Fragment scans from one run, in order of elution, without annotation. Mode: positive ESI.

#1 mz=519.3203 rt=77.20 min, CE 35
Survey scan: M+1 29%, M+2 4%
strong (>30%): 501.4728
medium (5-30%): 185.1024

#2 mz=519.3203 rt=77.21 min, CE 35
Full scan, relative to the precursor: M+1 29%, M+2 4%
strong (>30%): 185.0205 501.4160 502.4018

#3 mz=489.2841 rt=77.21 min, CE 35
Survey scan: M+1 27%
strong (>30%): 325.2704 471.3055
medium (5-30%): 146.9938 215.2053 221.0493 233.2267 251.1657 269.0658 289.3073 307.2517
weak (<5%): 235.2228

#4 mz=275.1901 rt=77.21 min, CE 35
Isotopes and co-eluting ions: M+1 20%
strong (>30%): 145.0266 163.0513 257.1666

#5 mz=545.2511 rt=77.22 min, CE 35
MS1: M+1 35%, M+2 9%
strong (>30%): 526.7454 527.6367
medium (5-30%): 255.2184 281.2290 366.3343 386.3619 391.2580 410.9857 427.2225 471.2287 481.4803 499.1472 509.3421 517.3204

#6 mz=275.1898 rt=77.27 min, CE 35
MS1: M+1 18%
strong (>30%): 145.0133 162.9742 257.1647

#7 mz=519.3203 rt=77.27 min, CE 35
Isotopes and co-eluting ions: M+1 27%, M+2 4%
strong (>30%): 185.0903 501.4044 502.4196
weak (<5%): 186.1434

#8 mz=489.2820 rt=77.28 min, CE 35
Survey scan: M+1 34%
strong (>30%): 325.2738 471.4246
medium (5-30%): 147.0413 215.2179 221.0499 233.1852 251.1803 269.1761 289.2880 307.2261

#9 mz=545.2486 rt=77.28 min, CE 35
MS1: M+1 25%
strong (>30%): 526.5219 527.4445
medium (5-30%): 313.2669 319.1111 351.1777 359.4364 381.2933 383.1406 393.8521 471.2263 477.0788 487.0947 509.5125 513.0221

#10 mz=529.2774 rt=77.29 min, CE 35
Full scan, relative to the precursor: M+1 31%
strong (>30%): 365.2643
weak (<5%): 511.3787

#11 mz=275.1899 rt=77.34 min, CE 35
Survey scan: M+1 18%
strong (>30%): 145.0017 162.9874 257.2252

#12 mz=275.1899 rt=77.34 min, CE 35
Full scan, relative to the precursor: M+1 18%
strong (>30%): 145.0471 146.1096 162.9935 164.0896 258.1952
medium (5-30%): 257.1932

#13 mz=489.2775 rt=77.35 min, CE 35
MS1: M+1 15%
strong (>30%): 325.3406 471.5140
medium (5-30%): 147.0988 215.1524 221.1632 233.2230 251.2294 289.2537 307.3289 470.9126
weak (<5%): 165.1419 269.1151

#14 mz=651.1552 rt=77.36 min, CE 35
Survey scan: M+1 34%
strong (>30%): 271.0967 519.1196
weak (<5%): 433.0783 565.2008

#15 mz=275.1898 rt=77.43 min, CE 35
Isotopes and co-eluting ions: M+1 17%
strong (>30%): 145.0194 146.0047 162.9939 164.0905 258.2217

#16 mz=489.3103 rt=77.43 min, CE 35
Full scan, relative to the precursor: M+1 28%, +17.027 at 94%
strong (>30%): 325.2499 471.3332
medium (5-30%): 147.0327 215.2194 221.1665 233.2503 251.2769 289.3015
weak (<5%): 269.1696 307.3212 359.1351 453.1307

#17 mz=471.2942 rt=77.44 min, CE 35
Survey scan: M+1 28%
strong (>30%): 309.2369 417.4037 453.2358
medium (5-30%): 217.1801 235.1570 277.2816 319.2129 325.2493 343.2447 351.1287 361.4444 379.2575 430.0859 435.2926

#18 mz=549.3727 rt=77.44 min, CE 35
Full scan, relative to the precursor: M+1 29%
strong (>30%): 275.1618
medium (5-30%): 257.1089 530.8604
weak (<5%): 531.5670

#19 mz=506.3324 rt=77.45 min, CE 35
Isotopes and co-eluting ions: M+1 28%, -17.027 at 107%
strong (>30%): 327.2129 471.4057 488.1827
medium (5-30%): 235.1653 277.2785 332.2781 364.2212 373.1185 410.9945 446.9053 470.6843 474.9234 489.1540 497.4869

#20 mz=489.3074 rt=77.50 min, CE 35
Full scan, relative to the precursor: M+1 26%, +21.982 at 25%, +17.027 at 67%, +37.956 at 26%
strong (>30%): 325.3416 471.3524
medium (5-30%): 146.9690 215.1411 221.0865 233.1768 251.2110 289.2015
weak (<5%): 268.7556 307.2075 359.3454 453.2656

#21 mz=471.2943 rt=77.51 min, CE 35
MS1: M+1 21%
strong (>30%): 309.2803 417.4479 435.3636 453.4019
medium (5-30%): 217.2071 235.2279 241.1606 301.3065 319.3436 325.3374 343.3429 351.3629 361.2921 399.3678

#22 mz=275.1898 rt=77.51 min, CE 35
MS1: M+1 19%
strong (>30%): 145.0382 146.1099 162.9965 164.0258 257.1904 258.1531

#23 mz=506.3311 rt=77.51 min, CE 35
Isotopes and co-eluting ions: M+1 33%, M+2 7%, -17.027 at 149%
strong (>30%): 327.1342 471.4077 488.3850
medium (5-30%): 217.2725 235.1807 293.2277 380.0453 460.7562 470.2690 477.5231 497.5963 501.9148
weak (<5%): 344.3011 478.9454

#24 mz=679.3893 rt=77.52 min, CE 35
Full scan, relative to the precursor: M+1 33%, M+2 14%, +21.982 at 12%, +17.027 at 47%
strong (>30%): 349.3347 367.3249 386.4377 506.4609 545.4187 619.6519 633.7499 635.1727 661.1132 661.7667
medium (5-30%): 387.4451 413.2745 516.8787 650.2403

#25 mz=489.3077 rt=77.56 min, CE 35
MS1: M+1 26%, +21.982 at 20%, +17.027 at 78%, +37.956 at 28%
strong (>30%): 325.3065 471.4803
medium (5-30%): 146.9516 215.1861 221.2100 233.2657 251.2045 307.3609 359.4125 470.7930
weak (<5%): 269.2008 453.2887 480.1748

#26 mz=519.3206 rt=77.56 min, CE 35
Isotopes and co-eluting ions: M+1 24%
strong (>30%): 185.0001 501.3586
medium (5-30%): 421.4479

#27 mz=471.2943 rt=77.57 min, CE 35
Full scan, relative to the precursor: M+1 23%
strong (>30%): 309.2436 417.4126 453.2346
medium (5-30%): 201.1758 215.1898 217.1846 235.2436 307.2493 325.3754 343.3802 351.3351 361.4202 379.3798 435.3867

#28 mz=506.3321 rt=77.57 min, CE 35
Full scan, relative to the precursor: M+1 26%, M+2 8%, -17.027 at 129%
strong (>30%): 327.0800 471.1716 488.3343
medium (5-30%): 217.1788 235.2099 343.2198 359.2076 361.1642 389.1927 410.0465 448.4919 460.2824 487.2645 489.1600

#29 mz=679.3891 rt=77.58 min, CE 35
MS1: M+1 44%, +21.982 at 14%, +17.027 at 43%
strong (>30%): 387.1545 508.4311 545.2863 643.3240 655.6954 660.6831 661.5187
medium (5-30%): 385.2089 386.3234 506.4599 534.3655 548.3256 569.1748 633.0419

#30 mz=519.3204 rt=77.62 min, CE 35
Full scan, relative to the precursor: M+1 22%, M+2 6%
strong (>30%): 185.0562 501.4710

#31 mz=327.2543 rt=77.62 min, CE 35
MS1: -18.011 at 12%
strong (>30%): 235.1964 309.2103
medium (5-30%): 217.1683 249.2468 250.9761
weak (<5%): 213.0401 227.1545 237.2277 253.2133 281.2448

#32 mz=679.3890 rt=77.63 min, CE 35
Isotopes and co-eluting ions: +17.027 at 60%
strong (>30%): 367.1724 545.3463 660.8536 661.5824
medium (5-30%): 349.0796 385.4610 413.4109 507.2772 532.9712 589.9341 619.3639 632.7248 648.2741 656.9483

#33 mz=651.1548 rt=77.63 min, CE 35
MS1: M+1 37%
strong (>30%): 271.0581 519.1627
medium (5-30%): 565.1668
weak (<5%): 433.1500 475.2599 633.2287

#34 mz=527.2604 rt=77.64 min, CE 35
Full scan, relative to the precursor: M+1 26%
strong (>30%): 253.2556 275.0655 351.1140 401.2423 481.0174 508.4772 509.4628
medium (5-30%): 291.2266 365.3525 369.2669 371.4265 490.7547 499.2852 517.7832

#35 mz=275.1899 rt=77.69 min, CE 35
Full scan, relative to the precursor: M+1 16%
strong (>30%): 144.9947 163.0397 257.1658

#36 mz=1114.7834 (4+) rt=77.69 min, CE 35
strong (>30%): 497.6400 511.7782 625.2521 762.3910 960.5874 997.5555 1087.3855 1384.2292 1391.1444
medium (5-30%): 488.2843 1044.5994 1096.3470 1097.4773 1099.2454

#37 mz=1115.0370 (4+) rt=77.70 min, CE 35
strong (>30%): 953.8219 985.6558 1267.7366 1391.4823 1555.8077
medium (5-30%): 409.5238 814.1827 847.9061 991.2196 1053.2233 1057.2158 1096.7766 1169.8594 1290.3728

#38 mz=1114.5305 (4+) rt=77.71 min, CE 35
strong (>30%): 879.9988 1055.3951 1095.4244 1096.2422
medium (5-30%): 618.1188 629.0612 654.1870 750.5002 906.1914 929.4838 965.5840 1007.4447 1057.8878 1097.6731

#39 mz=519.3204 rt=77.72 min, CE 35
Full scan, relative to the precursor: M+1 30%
strong (>30%): 501.4041
medium (5-30%): 185.0784 421.4235 500.7742
weak (<5%): 271.0950

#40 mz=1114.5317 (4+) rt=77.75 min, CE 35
strong (>30%): 567.6052 574.2350 896.3564 909.9515 939.6943 949.4012 990.9929 1061.0558 1070.3168 1087.6926 1095.4614
medium (5-30%): 788.1137 859.6759 1103.6724

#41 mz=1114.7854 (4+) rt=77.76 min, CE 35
strong (>30%): 443.5418 859.6271 1074.0942 1096.4539 1097.5692 1193.2559 1218.1400 1266.9692
medium (5-30%): 834.4502 950.2581 965.7948 1060.0916 1080.0187 1087.3876

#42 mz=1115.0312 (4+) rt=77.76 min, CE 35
strong (>30%): 782.6238 834.5466 1076.4889 1096.4365 1100.3894 1105.5175 1407.8942 1755.5580
medium (5-30%): 367.1587 630.4601 988.0922 1059.5302 1060.6260 1125.8035

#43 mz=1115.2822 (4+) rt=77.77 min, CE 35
strong (>30%): 1076.7500 1081.2642 1096.2480 1097.1074 1191.7002 1192.7505 1327.1665 1370.9523 1385.8477 1391.9237 1441.4889 1612.9303 1829.6862 1897.5931

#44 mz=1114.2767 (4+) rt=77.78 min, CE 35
strong (>30%): 613.6870 892.0001 915.2556 943.0262 1025.4744 1095.7552
medium (5-30%): 549.4865 697.2546 899.5061 947.8019 1048.4302 1059.6516 1063.4034 1319.0542

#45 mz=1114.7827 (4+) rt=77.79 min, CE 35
strong (>30%): 369.3383 414.6369 733.2983 1048.2025 1053.2423 1096.6212 1112.0499 1130.3469 1333.2238 1545.6031 1638.7948
medium (5-30%): 1068.3230 1338.7666 1457.9341

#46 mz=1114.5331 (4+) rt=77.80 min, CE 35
strong (>30%): 1005.8202 1307.9287 1377.2089
medium (5-30%): 419.4233 595.2858 788.0592 808.2418 833.4672 887.1899 951.9103 1056.7104 1058.9546 1105.7839 1577.8573

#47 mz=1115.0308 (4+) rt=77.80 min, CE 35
strong (>30%): 908.0032 1048.0574 1079.4359 1084.7610 1096.4568 1097.4451 1217.7272 1298.7135 1828.0426
medium (5-30%): 779.1755 1086.7124 1089.7804 1422.0294 1745.2255

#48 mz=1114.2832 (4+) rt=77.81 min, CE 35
strong (>30%): 971.0155 1095.5649 1339.0336
medium (5-30%): 705.3853 742.2021 863.2734 963.7928 999.3850 1024.2982 1027.7085 1030.6815 1096.6648 1169.8511 1219.9160

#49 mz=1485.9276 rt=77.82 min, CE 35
strong (>30%): 881.0365 884.9027 1049.2883 1334.1989 1367.6599 1429.8553 1449.8352
medium (5-30%): 1305.9877 1400.5632

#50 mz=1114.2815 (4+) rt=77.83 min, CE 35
strong (>30%): 763.7817 827.6283 947.1465 1003.4126 1085.5859 1091.6770 1095.7876 1096.6880 1331.7194
medium (5-30%): 486.3049 534.8218 810.4376 962.6368 1069.8328

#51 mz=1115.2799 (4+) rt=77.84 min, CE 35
strong (>30%): 1078.5923 1081.7423 1097.4965 1242.7443 1391.5073 1441.2372
medium (5-30%): 799.5079 1039.9514 1074.8088 1281.9070 1285.9459 1333.1245 1336.2347 1554.4125

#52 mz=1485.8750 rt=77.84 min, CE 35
strong (>30%): 838.4034 1196.4231 1285.8795 1459.3877 1467.9189
medium (5-30%): 1270.4600 1385.7775 1470.3195

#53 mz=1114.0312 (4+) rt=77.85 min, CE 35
strong (>30%): 396.3707 729.5691 852.9971 913.9790 941.8075 943.4072 951.8123 1059.5298 1067.5095 1085.7324 1093.5786 1095.9016
medium (5-30%): 803.6718 933.7086

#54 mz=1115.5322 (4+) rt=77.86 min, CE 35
strong (>30%): 1081.3434 1392.0878 1441.4156
medium (5-30%): 1040.0986 1097.5580 1135.4573 1192.4700 1218.6818 1243.5916 1326.9510 1342.8322 1431.6818 1755.3260 1829.8112

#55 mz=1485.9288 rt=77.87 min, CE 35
strong (>30%): 1342.2681 1377.8025
medium (5-30%): 563.2935 885.8154 949.6322 1295.8875 1352.6846 1448.4479 1467.4000

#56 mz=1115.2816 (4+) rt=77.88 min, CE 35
strong (>30%): 1039.6855 1081.2310 1192.0698 1213.7961 1282.0378 1332.9471 1342.5913 1391.8246 1441.5759 1516.1913
medium (5-30%): 1017.6091 1242.8254 1320.7374 1393.3929

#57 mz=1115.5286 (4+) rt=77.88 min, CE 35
strong (>30%): 1076.9290 1081.3184 1392.1482
medium (5-30%): 1039.8188 1079.1810 1192.4508 1214.4973 1316.9373 1327.0870 1342.8616 1441.7462 1612.9222 1648.4248 1698.2717

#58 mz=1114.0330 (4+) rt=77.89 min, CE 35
strong (>30%): 789.4932 865.4834 981.6680 1069.4192 1095.2125 1096.7397 1222.0852 1340.9929
medium (5-30%): 407.3588 638.5350 733.2979 830.5044 1014.4207 1095.9237

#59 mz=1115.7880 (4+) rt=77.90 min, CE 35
strong (>30%): 1077.0408 1081.6051 1326.7301 1392.3276 1755.8168
medium (5-30%): 1039.8823 1077.8383 1164.7161 1192.7892 1249.5684 1365.7983 1441.4857 1442.0902 1698.2631

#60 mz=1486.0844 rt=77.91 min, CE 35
strong (>30%): 950.8821 1143.8420 1176.1108 1371.7782 1449.0934 1456.1974 1463.4723
medium (5-30%): 763.3591 1094.5027

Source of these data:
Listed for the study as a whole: Petroselinum crispum, blank sample
Mass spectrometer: LTQ-FT (Thermo Fisher Scientific)
Run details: tissue: shoot; organism: Petroselinum crispum; cultivar: Paramount
Dataset: LC-MS analysis of parsley
Repository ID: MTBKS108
